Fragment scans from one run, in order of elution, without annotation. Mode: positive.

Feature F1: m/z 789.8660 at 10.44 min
[115.0755,8] [117.0906,12] [123.0418,10] [137.0568,7] [175.1333,10] [181.0841,7] [197.0785,10] [255.1197,8] [329.1570,7] [447.2876,9] [563.3666,8] [679.4600,7] [787.5281,12] [789.8646,999]

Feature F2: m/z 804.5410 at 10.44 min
[117.0904,24] [123.0408,11] [137.0567,14] [157.1224,11] [175.1323,16] [211.0945,10] [389.2498,12] [447.2946,10] [505.3307,12] [556.3493,10] [679.4663,10] [737.5076,12] [795.5430,11] [804.5407,999]

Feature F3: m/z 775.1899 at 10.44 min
[117.0904,11] [123.0412,11] [137.0555,8] [157.1218,8] [175.1333,11] [197.0784,9] [329.1566,8] [679.4633,7] [772.5205,11] [772.7633,17] [773.0190,11] [773.2689,8] [773.3918,9] [775.1893,999]

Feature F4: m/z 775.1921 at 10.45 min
[117.0920,15] [123.0429,13] [137.0564,9] [175.1328,8] [181.0842,8] [197.0791,12] [329.1566,8] [447.2973,8] [772.5140,12] [772.7679,15] [773.0188,10] [773.2769,8] [773.5147,9] [775.1917,999]

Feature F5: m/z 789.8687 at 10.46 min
[117.0922,13] [123.0426,10] [137.0581,9] [157.1229,9] [175.1322,9] [197.0789,9] [255.1205,8] [447.2898,11] [563.3727,14] [621.4128,10] [679.4633,10] [787.0290,9] [787.5332,9] [789.8671,999]

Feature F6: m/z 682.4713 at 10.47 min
[117.0909,21] [123.0420,29] [137.0584,19] [175.1331,17] [197.0789,21] [209.0789,17] [329.1578,17] [447.2954,21] [678.6960,18] [678.9491,69] [679.1970,47] [679.4520,51] [680.9603,84] [682.4665,999]

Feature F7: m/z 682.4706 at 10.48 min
[123.0423,33] [137.0590,17] [175.1333,17] [197.0796,17] [209.0784,17] [447.2971,23] [467.3117,19] [505.3391,18] [678.6942,17] [678.9504,38] [679.1984,28] [679.4612,26] [680.9628,74] [682.4688,999]

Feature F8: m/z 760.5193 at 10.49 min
[99.0812,7] [117.0914,18] [123.0427,14] [133.0865,7] [137.0579,9] [157.1240,8] [175.1338,9] [197.0802,7] [385.1853,7] [447.2988,9] [490.3113,7] [548.3614,7] [759.0027,13] [760.5184,999]

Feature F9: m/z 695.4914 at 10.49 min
[117.0916,502] [123.0415,563] [197.0803,369] [329.1614,400] [395.2529,330] [409.2690,301] [447.2945,402] [505.3346,300] [621.4214,314] [691.9683,516] [692.2200,675] [692.4750,999] [692.7197,308] [693.4653,367]

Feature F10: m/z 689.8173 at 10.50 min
[123.0418,999] [137.0592,638] [181.0856,742] [195.1010,721] [197.0785,712] [237.1112,647] [255.1235,864] [329.1609,982] [385.1847,607] [438.2896,735] [447.2932,889] [453.2953,696] [482.3170,781] [687.5945,771]

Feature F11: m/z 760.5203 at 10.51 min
[99.0818,9] [117.0928,10] [123.0427,6] [197.0800,7] [432.2738,6] [438.2908,6] [447.2976,8] [467.3098,8] [496.3323,8] [519.3391,9] [679.4664,6] [737.5084,8] [759.0031,10] [760.5192,999]

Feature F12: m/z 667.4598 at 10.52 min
[117.0916,18] [123.0428,25] [175.1335,27] [197.0800,16] [329.1578,17] [380.2493,19] [389.2546,23] [409.2710,22] [447.2941,30] [467.3098,19] [505.3437,21] [563.3804,19] [621.4261,23] [667.4587,999]

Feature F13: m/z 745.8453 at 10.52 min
[99.0816,9] [115.0763,9] [117.0924,16] [123.0425,13] [157.1246,9] [175.1340,11] [181.0850,9] [197.0811,12] [255.1201,10] [329.1583,13] [439.2780,9] [467.3068,10] [743.6147,11] [745.8435,999]

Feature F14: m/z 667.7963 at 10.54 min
[117.0924,17] [123.0425,22] [181.0856,15] [380.2491,16] [389.2540,20] [409.2721,17] [438.2898,16] [447.2971,19] [467.3150,22] [496.3318,13] [505.3391,19] [525.3547,14] [621.4260,15] [667.7953,999]

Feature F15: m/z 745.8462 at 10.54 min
[117.0915,12] [123.0433,10] [175.1364,8] [197.0795,10] [237.1128,7] [329.1629,7] [385.1871,8] [410.2652,7] [438.2874,8] [439.2829,8] [447.2999,8] [468.3073,9] [497.3272,8] [745.8453,999]

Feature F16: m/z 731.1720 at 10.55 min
[117.0915,11] [123.0430,22] [181.0850,13] [195.1021,14] [255.1228,10] [447.2986,12] [682.4713,15] [728.4947,41] [728.7454,75] [728.9962,58] [729.2483,35] [729.4959,20] [729.6125,12] [731.1697,999]

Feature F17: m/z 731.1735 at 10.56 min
[117.0924,12] [123.0432,12] [181.0859,11] [197.0823,11] [409.2718,10] [417.2690,12] [447.2995,15] [533.3573,12] [728.4972,36] [728.7487,53] [729.0004,51] [729.2508,29] [729.5048,14] [731.1716,999]

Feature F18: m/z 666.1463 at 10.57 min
[117.0929,473] [123.0439,433] [329.1596,394] [380.2513,424] [389.2580,770] [409.2716,843] [438.2948,697] [447.2995,999] [467.3157,634] [496.3349,510] [505.3405,681] [525.3611,480] [563.3845,540] [621.4276,613]

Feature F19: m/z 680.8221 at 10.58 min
[123.0436,702] [137.0585,547] [193.0866,455] [195.1015,459] [197.0812,584] [211.0964,401] [255.1243,412] [389.2614,377] [447.3005,436] [505.3471,350] [678.4551,900] [678.7019,999] [678.9521,910] [679.2092,558]

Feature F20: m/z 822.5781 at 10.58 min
[117.0926,23] [175.1353,18] [438.2941,32] [438.7963,20] [467.3159,28] [496.3381,29] [525.3600,18] [554.3777,19] [583.4000,21] [621.4269,17] [795.5565,19] [818.8883,32] [819.2238,34] [822.5781,999]

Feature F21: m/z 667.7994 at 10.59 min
[117.0927,8] [123.0435,10] [380.2531,10] [389.2581,16] [409.2747,15] [438.2948,16] [447.3003,16] [467.3162,18] [496.3372,8] [505.3422,13] [525.3572,11] [563.3857,12] [621.4274,13] [667.7991,999]

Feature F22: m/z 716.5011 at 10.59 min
[117.0928,21] [123.0443,28] [181.0872,14] [195.1024,14] [197.0813,19] [209.0821,13] [211.0976,15] [341.1652,13] [482.3225,14] [667.4680,13] [668.1340,13] [679.4691,13] [714.9798,103] [716.4985,999]

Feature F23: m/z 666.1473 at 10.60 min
[117.0924,405] [329.1631,331] [380.2512,519] [389.2561,748] [409.2740,678] [438.2953,622] [447.2988,999] [467.3156,762] [496.3366,463] [505.3423,649] [525.3625,364] [525.8649,348] [563.3873,648] [621.4271,629]

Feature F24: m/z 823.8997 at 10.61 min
[438.2942,19] [467.3145,23] [496.3413,22] [822.2462,595] [823.9003,999]

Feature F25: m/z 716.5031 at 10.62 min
[117.0932,13] [123.0440,16] [209.0826,10] [233.1814,10] [255.1255,11] [329.1640,13] [389.2589,11] [438.2992,11] [447.3018,10] [467.3170,11] [482.3226,10] [667.7991,16] [714.9825,42] [716.5015,999]

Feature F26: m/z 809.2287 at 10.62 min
[99.0823,13] [115.0780,10] [117.0929,9] [123.0445,10] [133.0896,10] [175.1353,14] [197.0823,11] [209.0822,8] [233.1788,8] [438.2939,10] [447.2949,11] [621.4260,8] [806.5496,8] [809.2275,999]

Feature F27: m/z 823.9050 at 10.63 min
[117.0933,18] [438.2977,17] [496.3412,17] [737.5168,16] [822.2488,517] [823.9036,999]

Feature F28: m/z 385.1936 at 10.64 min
[95.0493,139] [121.0654,243] [123.0443,686] [125.0232,151] [137.0611,300] [179.1095,156] [181.0883,327] [183.0669,638] [195.1041,181] [197.0832,333] [223.0986,263] [237.1150,186] [253.1111,167] [255.1265,999]

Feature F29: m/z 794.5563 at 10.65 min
[117.0937,8] [123.0451,11] [137.0605,7] [175.1372,7] [181.0891,9] [195.1046,7] [197.0854,9] [211.0997,7] [237.1145,7] [255.1266,8] [425.2766,7] [745.5206,7] [745.8562,7] [794.5561,999]

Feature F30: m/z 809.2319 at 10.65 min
[117.0933,12] [123.0443,14] [137.0613,7] [157.1244,8] [175.1378,15] [209.0852,9] [389.2547,9] [438.2978,8] [447.2974,9] [505.3384,11] [563.3835,8] [621.4311,11] [679.4745,8] [809.2328,999]

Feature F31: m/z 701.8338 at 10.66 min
[117.0939,29] [123.0444,39] [137.0603,34] [181.0876,21] [195.1031,20] [197.0831,20] [209.0855,20] [237.1165,21] [329.1668,32] [341.1670,19] [385.1945,23] [447.3064,24] [699.6132,38] [701.8296,999]

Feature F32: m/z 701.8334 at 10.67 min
[117.0945,24] [123.0453,28] [137.0619,15] [181.0882,31] [195.1057,18] [197.0829,22] [209.0840,17] [255.1266,15] [329.1664,22] [375.2476,13] [385.1929,14] [447.3034,14] [699.6042,17] [701.8314,999]

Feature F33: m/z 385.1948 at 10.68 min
[121.0661,333] [123.0444,603] [137.0615,212] [179.0735,192] [181.0879,348] [183.0695,452] [193.0886,120] [195.1052,196] [197.0840,220] [223.1009,117] [237.1194,258] [253.1486,116] [255.1270,999] [383.2153,239]

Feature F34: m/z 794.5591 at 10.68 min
[117.0946,10] [123.0461,8] [175.1382,6] [197.0846,11] [211.1010,7] [255.1254,6] [431.2878,6] [438.2984,7] [447.3088,10] [467.3221,6] [505.3528,7] [541.3635,7] [737.5226,7] [794.5594,999]

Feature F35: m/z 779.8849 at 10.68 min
[117.0949,9] [123.0447,11] [137.0605,9] [181.0893,7] [195.1052,7] [197.0838,7] [209.0843,7] [237.1143,8] [255.1277,8] [389.2630,9] [776.2918,13] [776.5432,23] [776.7928,13] [779.8833,999]

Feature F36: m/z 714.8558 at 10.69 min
[123.0450,999] [137.0610,709] [255.1281,706] [329.1680,652] [389.2568,560] [395.2593,687] [409.2779,539] [424.2845,765] [438.3045,565] [447.3059,828] [453.3141,650] [482.3290,555] [511.3474,558] [651.4531,523]

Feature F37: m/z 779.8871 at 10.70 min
[99.0842,7] [115.0787,7] [117.0943,9] [123.0453,11] [157.1262,7] [175.1375,8] [255.1294,8] [403.2070,7] [438.3035,7] [461.3049,7] [776.2944,14] [776.5456,19] [776.8045,12] [779.8862,999]

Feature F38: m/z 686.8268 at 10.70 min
[123.0459,38] [137.0624,23] [181.0896,25] [197.0844,30] [209.0845,22] [237.1165,26] [253.1120,23] [255.1289,22] [329.1689,35] [385.1957,22] [409.2797,27] [447.3087,24] [621.4398,23] [686.8237,999]

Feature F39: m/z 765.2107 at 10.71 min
[123.0456,18] [175.1390,9] [181.0886,11] [197.0861,9] [237.1178,9] [467.3257,9] [716.5090,14] [716.8453,10] [762.5251,31] [762.7749,47] [763.0273,41] [763.2765,32] [763.5289,14] [765.2100,999]

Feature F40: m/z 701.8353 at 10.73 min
[117.0955,9] [123.0448,15] [137.0616,10] [255.1308,9] [389.2656,10] [402.2702,11] [431.2921,10] [447.3068,11] [467.3229,9] [489.3370,9] [518.3635,11] [563.3968,9] [679.4835,10] [701.8349,999]

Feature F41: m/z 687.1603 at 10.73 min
[117.0944,16] [123.0457,20] [329.1671,17] [389.2662,16] [409.2808,18] [438.3032,17] [447.3071,20] [467.3257,15] [496.3456,14] [621.4420,16] [679.4807,14] [684.9871,14] [685.4650,17] [687.1590,999]

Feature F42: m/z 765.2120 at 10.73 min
[117.0943,8] [123.0458,7] [175.1396,8] [181.0889,7] [197.0840,8] [424.2836,7] [496.3421,8] [497.3388,7] [762.5226,13] [762.7785,24] [763.0259,18] [763.2782,15] [763.5253,10] [765.2111,999]

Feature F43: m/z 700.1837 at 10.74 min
[117.0949,628] [123.0454,999] [137.0611,708] [237.1172,592] [402.2723,607] [409.2827,666] [431.2903,752] [438.3014,851] [467.3208,736] [489.3346,952] [518.3616,635] [621.4413,595] [697.6715,908] [698.6649,593]

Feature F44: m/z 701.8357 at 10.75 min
[123.0462,12] [255.1288,11] [329.1686,12] [373.2528,8] [380.2577,9] [402.2705,10] [409.2816,10] [431.2961,13] [433.2912,8] [438.3040,8] [447.3076,10] [505.3511,8] [679.4883,10] [701.8351,999]

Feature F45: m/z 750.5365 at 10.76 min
[117.0949,11] [123.0450,15] [175.1377,14] [197.0869,10] [251.1337,10] [447.3051,10] [475.3216,9] [505.3524,12] [621.4370,9] [701.5028,11] [701.8344,16] [702.1675,12] [737.5241,8] [750.5345,999]

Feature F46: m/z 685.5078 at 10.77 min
[380.2577,516] [409.2810,610] [438.3023,502] [447.3089,562] [467.3276,559] [496.3472,485] [505.3526,496] [563.3975,474] [621.4399,529] [679.4880,534] [681.9720,495] [682.2205,755] [682.4757,999] [682.7231,692]

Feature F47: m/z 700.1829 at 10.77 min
[117.0945,613] [123.0456,754] [181.0897,563] [197.0839,631] [255.1301,721] [329.1714,567] [402.2719,623] [431.2953,601] [447.3081,595] [696.4869,669] [696.7341,999] [696.9796,946] [697.2347,600] [697.6658,775]

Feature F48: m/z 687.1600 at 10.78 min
[117.0948,11] [380.2600,12] [389.2651,12] [409.2826,17] [438.3024,13] [447.3091,16] [467.3259,14] [496.3478,15] [505.3524,12] [563.3956,10] [621.4381,12] [679.4851,13] [685.4703,12] [687.1595,999]

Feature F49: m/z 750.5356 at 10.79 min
[99.0842,7] [117.0958,10] [123.0455,11] [137.0617,10] [197.0851,9] [255.1284,8] [329.1710,8] [446.3008,9] [467.3269,8] [533.3651,8] [679.4800,8] [701.8329,10] [702.1685,9] [750.5353,999]

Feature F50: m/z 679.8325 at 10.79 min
[117.0945,500] [380.2582,699] [389.2659,655] [409.2810,836] [409.7829,470] [438.3022,999] [438.8040,566] [447.3091,776] [467.3269,848] [467.8271,496] [496.3455,812] [505.3528,520] [525.3687,479] [554.3896,514]

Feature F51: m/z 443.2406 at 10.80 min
[123.0462,999] [137.0623,439] [181.0892,370] [183.0695,235] [195.1077,274] [197.0845,375] [209.0882,242] [223.1033,269] [235.1396,211] [237.1190,411] [255.1278,690] [311.1538,283] [441.2595,216] [443.2417,317]

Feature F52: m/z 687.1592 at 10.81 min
[380.2578,11] [389.2655,13] [409.2802,16] [438.3032,15] [447.3087,19] [467.3246,14] [496.3459,12] [505.3526,12] [563.3954,11] [621.4400,12] [679.4807,15] [684.7389,10] [685.4692,20] [687.1592,999]

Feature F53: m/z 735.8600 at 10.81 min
[117.0956,13] [123.0450,13] [137.0617,12] [181.0883,14] [197.0865,13] [424.2847,13] [453.3048,12] [467.3254,12] [621.4374,11] [686.8261,24] [687.1604,28] [687.4945,19] [687.8256,11] [735.8586,999]

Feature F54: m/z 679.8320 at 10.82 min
[117.0948,559] [175.1386,361] [351.2370,394] [380.2599,663] [389.2646,810] [409.2816,807] [438.3035,929] [447.3082,654] [467.3240,999] [467.8266,455] [496.3456,667] [505.3503,470] [525.3676,385] [554.3884,378]

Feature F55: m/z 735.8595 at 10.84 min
[123.0460,16] [209.0861,9] [389.2617,12] [395.2660,8] [424.2850,9] [447.3058,9] [453.3085,9] [467.3226,10] [482.3300,9] [496.3463,9] [686.8234,12] [687.1599,15] [687.4935,13] [735.8591,999]

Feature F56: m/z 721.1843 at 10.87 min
[123.0453,34] [181.0887,20] [197.0844,30] [329.1657,21] [717.5015,27] [717.7542,49] [718.0063,79] [718.2552,51] [718.4950,100] [718.7461,141] [718.9951,126] [719.2484,71] [719.5013,39] [721.1811,999]

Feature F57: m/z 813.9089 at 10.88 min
[115.0783,7] [117.0943,9] [123.0471,9] [175.1401,7] [193.0907,7] [195.1062,10] [197.0853,8] [237.1172,6] [409.2834,7] [447.3073,7] [497.3359,7] [765.5471,8] [810.5604,10] [813.9089,999]

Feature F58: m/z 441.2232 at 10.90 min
[123.0455,999] [137.0615,391] [179.0742,302] [181.0894,428] [183.0676,351] [193.0902,296] [195.1032,328] [197.0846,440] [209.0850,342] [235.1365,313] [237.1164,709] [251.1322,319] [255.1294,448] [439.2441,313]

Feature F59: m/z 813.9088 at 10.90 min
[99.0829,7] [117.0943,7] [157.1267,7] [175.1391,8] [181.0891,7] [195.1055,6] [197.0840,14] [209.0860,6] [409.2814,6] [467.3266,7] [483.3164,7] [541.3599,7] [570.3917,7] [813.9078,999]

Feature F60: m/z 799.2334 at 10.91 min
[117.0940,11] [123.0451,12] [137.0610,8] [181.0869,7] [197.0848,9] [209.0840,6] [211.1028,6] [255.1262,9] [438.3026,7] [750.1956,8] [750.5339,7] [750.8697,6] [795.5721,6] [799.2321,999]

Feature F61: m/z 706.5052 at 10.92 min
[117.0944,21] [123.0446,33] [137.0603,17] [181.0886,16] [197.0845,23] [255.1287,20] [329.1669,27] [380.2558,17] [389.2676,17] [409.2796,20] [438.3022,19] [447.3039,20] [505.3506,18] [706.5051,999]

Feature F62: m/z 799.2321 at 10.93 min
[123.0451,16] [137.0616,8] [175.1380,6] [181.0898,8] [197.0833,8] [253.1124,7] [255.1281,6] [409.2839,7] [461.3095,7] [475.3163,6] [505.3545,7] [519.3476,7] [577.3934,6] [799.2330,999]

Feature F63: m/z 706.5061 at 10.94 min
[123.0455,17] [197.0838,14] [329.1667,14] [380.2589,12] [409.2819,14] [438.3007,16] [447.3096,16] [467.3236,13] [496.3449,12] [505.3492,18] [525.3648,11] [621.4355,13] [679.4843,17] [706.5044,999]

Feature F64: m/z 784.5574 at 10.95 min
[99.0829,7] [123.0448,11] [137.0625,10] [181.0884,9] [193.0899,8] [197.0836,7] [409.2786,7] [438.3056,7] [439.2908,8] [468.3150,7] [496.3432,8] [735.8580,12] [736.1892,7] [784.5563,999]

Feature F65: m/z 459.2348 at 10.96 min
[123.0453,999] [137.0614,594] [179.0736,221] [181.0884,298] [183.0679,271] [195.1055,209] [197.0836,484] [209.0844,208] [237.1176,376] [255.1281,648] [269.1428,263] [329.1678,290] [457.2498,193] [457.3584,247]

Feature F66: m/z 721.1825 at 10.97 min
[117.0957,9] [380.2582,9] [389.2623,8] [431.2947,11] [496.3476,10] [551.3456,9] [679.4794,9] [685.4586,38] [718.0064,10] [718.2541,10] [718.5006,12] [718.7469,11] [718.9979,13] [721.1816,999]

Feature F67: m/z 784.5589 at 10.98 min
[117.0944,9] [123.0464,9] [137.0603,6] [157.1275,7] [197.0854,6] [255.1282,7] [410.2716,6] [447.3091,6] [468.3117,6] [497.3414,8] [526.3570,6] [555.3821,7] [735.8531,6] [784.5577,999]

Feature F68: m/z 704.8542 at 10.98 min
[117.0945,509] [123.0454,501] [380.2587,643] [389.2631,872] [409.2808,951] [438.3011,999] [447.3060,843] [467.3253,857] [496.3478,564] [525.3660,595] [525.8735,511] [563.3942,542] [621.4390,566] [679.4838,773]

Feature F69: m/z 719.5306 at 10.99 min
[409.2808,329] [438.3012,397] [460.3178,288] [495.2835,999] [496.3462,352] [551.3452,909] [563.3983,293] [607.4133,995] [608.4164,304] [621.4362,274] [663.4765,699] [717.5046,355] [717.7584,592] [718.0064,648]

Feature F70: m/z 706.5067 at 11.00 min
[117.0948,10] [380.2600,14] [389.2631,13] [409.2803,15] [409.7819,8] [438.3015,19] [438.8048,10] [447.3091,13] [467.3239,16] [496.3454,15] [505.3538,11] [621.4400,11] [679.4808,11] [706.5063,999]

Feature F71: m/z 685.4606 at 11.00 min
[123.0455,13] [137.0616,7] [181.0895,8] [183.0698,6] [197.0846,8] [237.1168,5] [255.1296,9] [329.1660,7] [683.6201,8] [685.4592,999]

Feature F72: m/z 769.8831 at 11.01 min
[117.0950,10] [123.0456,9] [137.0618,11] [388.2549,8] [446.3042,9] [467.3226,8] [475.3199,11] [720.8478,8] [721.1843,17] [721.5157,12] [766.0375,8] [766.2832,16] [766.5287,16] [769.8815,999]

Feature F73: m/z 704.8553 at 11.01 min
[117.0949,639] [175.1384,599] [380.2607,636] [389.2659,718] [409.2800,912] [438.3028,999] [447.3093,991] [467.3249,957] [496.3456,711] [505.3499,716] [525.3685,741] [563.3973,555] [621.4407,671] [679.4836,975]

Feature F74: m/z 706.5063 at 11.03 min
[380.2590,11] [389.2645,12] [409.2793,16] [438.3028,18] [447.3075,13] [467.3227,17] [467.8236,8] [496.3454,12] [505.3483,10] [525.3666,9] [563.3972,9] [621.4414,9] [679.4837,12] [706.5056,999]

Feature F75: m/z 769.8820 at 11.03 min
[123.0446,9] [197.0852,7] [388.2572,8] [446.2963,7] [447.3043,7] [467.3247,7] [504.3439,7] [505.3503,6] [533.3680,7] [721.1867,8] [737.5237,6] [766.2817,8] [766.5311,7] [769.8815,999]

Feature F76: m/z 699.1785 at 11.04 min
[380.2589,617] [389.2628,632] [409.2803,767] [438.3029,996] [438.8039,515] [447.3080,669] [467.3249,999] [496.3460,619] [525.3670,621] [695.7437,743] [695.9911,787] [696.4862,595] [696.7305,719] [696.9808,595]

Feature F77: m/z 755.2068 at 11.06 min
[157.1265,7] [197.0854,8] [389.2672,7] [395.2596,9] [409.2818,10] [419.2742,7] [424.2841,9] [438.2985,7] [706.1685,14] [706.5041,26] [706.8386,17] [707.1722,7] [737.5278,8] [755.2057,999]

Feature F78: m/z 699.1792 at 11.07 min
[380.2579,649] [389.2637,720] [409.2801,984] [438.3028,991] [438.8038,615] [447.3078,723] [467.3240,821] [496.3464,999] [525.3688,722] [695.7429,852] [695.9920,920] [696.2422,636] [696.4857,692] [696.7340,655]

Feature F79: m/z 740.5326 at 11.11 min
[117.0963,12] [123.0451,19] [137.0623,15] [181.0897,15] [193.0886,12] [197.0852,14] [209.0839,14] [255.1305,12] [381.2024,12] [409.2790,12] [431.2966,13] [489.3355,13] [496.3473,10] [740.5304,999]

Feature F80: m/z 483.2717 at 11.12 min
[123.0457,999] [137.0622,312] [177.0940,304] [181.0890,601] [193.0881,518] [195.1058,389] [209.0866,383] [223.1022,441] [237.1186,414] [251.1299,305] [277.1506,308] [295.1601,385] [481.2556,375] [483.2713,418]

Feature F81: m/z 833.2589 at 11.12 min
[117.0941,13] [123.0441,17] [137.0610,18] [157.1284,10] [197.0851,17] [409.2785,11] [438.3003,12] [467.3269,17] [496.3438,16] [525.3702,11] [554.3885,12] [570.3864,9] [583.9133,11] [833.2574,999]

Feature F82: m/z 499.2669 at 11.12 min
[123.0459,999] [137.0612,428] [179.0714,407] [179.1110,343] [181.0887,596] [193.0900,493] [195.1038,423] [197.0849,542] [209.0854,395] [223.1003,379] [237.1166,515] [251.1331,281] [255.1294,462] [497.2556,284]

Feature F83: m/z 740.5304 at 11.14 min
[123.0458,12] [137.0611,15] [195.1057,10] [197.0844,14] [237.1166,14] [255.1291,9] [329.1680,9] [380.2607,10] [431.2934,11] [438.3004,13] [496.3484,9] [518.3629,9] [737.5191,11] [740.5302,999]

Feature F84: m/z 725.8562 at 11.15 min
[123.0452,40] [197.0843,18] [237.1186,18] [329.1660,21] [438.3021,21] [496.3433,19] [685.4586,77] [686.4636,30] [706.5029,18] [722.2490,73] [722.4987,62] [722.7509,57] [723.0031,26] [725.8546,999]

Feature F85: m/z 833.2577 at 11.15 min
[123.0448,17] [137.0621,12] [197.0838,10] [237.1177,9] [409.2826,12] [438.3031,13] [447.3071,9] [467.3236,13] [483.3220,9] [496.3436,12] [496.8515,12] [525.3674,14] [554.3866,11] [833.2576,999]

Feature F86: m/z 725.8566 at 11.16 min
[123.0454,24] [197.0857,17] [209.0839,15] [409.2785,16] [467.3266,16] [496.3498,17] [679.4870,15] [685.4597,44] [686.4672,20] [722.2519,34] [722.5007,45] [722.7510,27] [723.0006,22] [725.8547,999]

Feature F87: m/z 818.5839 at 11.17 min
[123.0448,13] [157.1268,7] [181.0889,8] [195.1053,7] [209.0837,7] [223.1001,8] [237.1168,9] [255.1284,11] [311.1584,6] [403.2100,9] [519.3483,7] [525.3658,8] [769.8826,6] [818.5825,999]

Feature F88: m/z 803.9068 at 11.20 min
[123.0455,10] [137.0614,8] [197.0865,9] [209.0856,9] [255.1271,8] [439.2966,9] [443.2401,9] [468.3208,8] [755.5389,8] [801.5656,13] [801.8159,23] [802.0643,16] [802.3182,11] [803.9075,999]

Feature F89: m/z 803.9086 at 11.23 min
[123.0462,9] [137.0619,11] [197.0858,9] [209.0860,7] [237.1174,9] [443.2422,7] [526.3569,8] [584.4028,7] [737.5248,7] [755.2064,7] [801.8068,11] [802.0706,14] [802.3157,12] [803.9077,999]

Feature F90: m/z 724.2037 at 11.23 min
[409.2807,585] [438.3029,572] [467.3242,551] [496.3471,600] [525.3733,499] [679.4861,475] [685.4597,567] [721.0062,446] [721.2623,999] [721.5148,932] [721.7618,768] [722.0037,757] [722.2556,657] [722.5002,746]

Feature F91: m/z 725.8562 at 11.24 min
[380.2586,8] [389.2653,10] [409.2812,15] [438.3014,16] [447.3100,13] [467.3241,13] [467.8289,9] [496.3475,16] [505.3551,8] [525.3688,11] [679.4858,10] [685.4601,12] [722.5063,9] [725.8558,999]

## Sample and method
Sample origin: Mus musculus
Acquired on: maXis
Preparation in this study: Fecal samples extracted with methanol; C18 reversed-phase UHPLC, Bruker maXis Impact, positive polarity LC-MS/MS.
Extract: methanol
Method: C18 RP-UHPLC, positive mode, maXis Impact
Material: feces
Data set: SEED Mouse Fecal
Keywords: mouse, fecal, SEED
Accession: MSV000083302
